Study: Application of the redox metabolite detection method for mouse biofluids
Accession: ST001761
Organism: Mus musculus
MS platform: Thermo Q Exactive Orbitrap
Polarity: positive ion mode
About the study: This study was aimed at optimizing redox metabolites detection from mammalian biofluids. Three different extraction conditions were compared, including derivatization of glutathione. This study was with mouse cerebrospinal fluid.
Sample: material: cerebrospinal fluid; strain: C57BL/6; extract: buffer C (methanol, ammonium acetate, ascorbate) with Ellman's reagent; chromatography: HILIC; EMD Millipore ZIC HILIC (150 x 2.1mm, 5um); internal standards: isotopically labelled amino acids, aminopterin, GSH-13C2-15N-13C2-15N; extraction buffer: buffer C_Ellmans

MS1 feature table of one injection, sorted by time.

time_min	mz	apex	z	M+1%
3.76	159.157	2.3e4	-	-
3.79	842.950	3.7e4	-	-
3.79	450.968	2.5e4	-	-
3.79	278.268	2.1e4	-	-
3.81	370.431	3.6e4	-	-
3.81	167.154	3.2e4	-	-
3.81	236.059	2.9e4	-	-
3.81	212.212	1.9e4	-	-
3.83	127.086	6.7e4	-	-
3.83	135.080	4.8e4	-	-
3.83	131.034	3.3e4	-	-
3.83	540.446	2.7e4	-	-
3.83	90.091	2.7e4	-	-
3.83	268.190	2.6e4	-	-
3.83	879.818	2.0e4	-	-
3.86	405.300	4.2e4	-	-
3.86	188.129	3.2e4	-	-
3.86	169.133	2.8e4	-	-
3.86	155.118	2.4e4	-	-
3.86	235.007	2.4e4	-	-
3.88	414.066	3.8e4	-	-
3.88	209.102	3.3e4	-	-
3.88	452.395	3.2e4	-	-
3.88	139.075	3.2e4	-	-
3.88	227.200	1.8e4	-	-
3.91	421.959	7.0e4	-	-
3.91	168.065	5.5e4	-	-
3.91	685.201	3.9e4	-	-
3.91	460.977	2.8e4	-	-
3.91	185.165	2.6e4	-	-
3.91	229.199	2.5e4	-	-
3.91	102.055	2.4e4	-	-
3.93	118.122	1.2e5	-	-
3.93	171.076	7.4e4	-	-
3.93	253.179	3.8e4	-	-
3.93	439.380	3.2e4	-	-
3.93	186.149	2.8e4	-	-
3.93	388.252	2.2e4	-	-
3.96	496.419	3.3e4	-	-
3.96	142.086	3.2e4	-	-
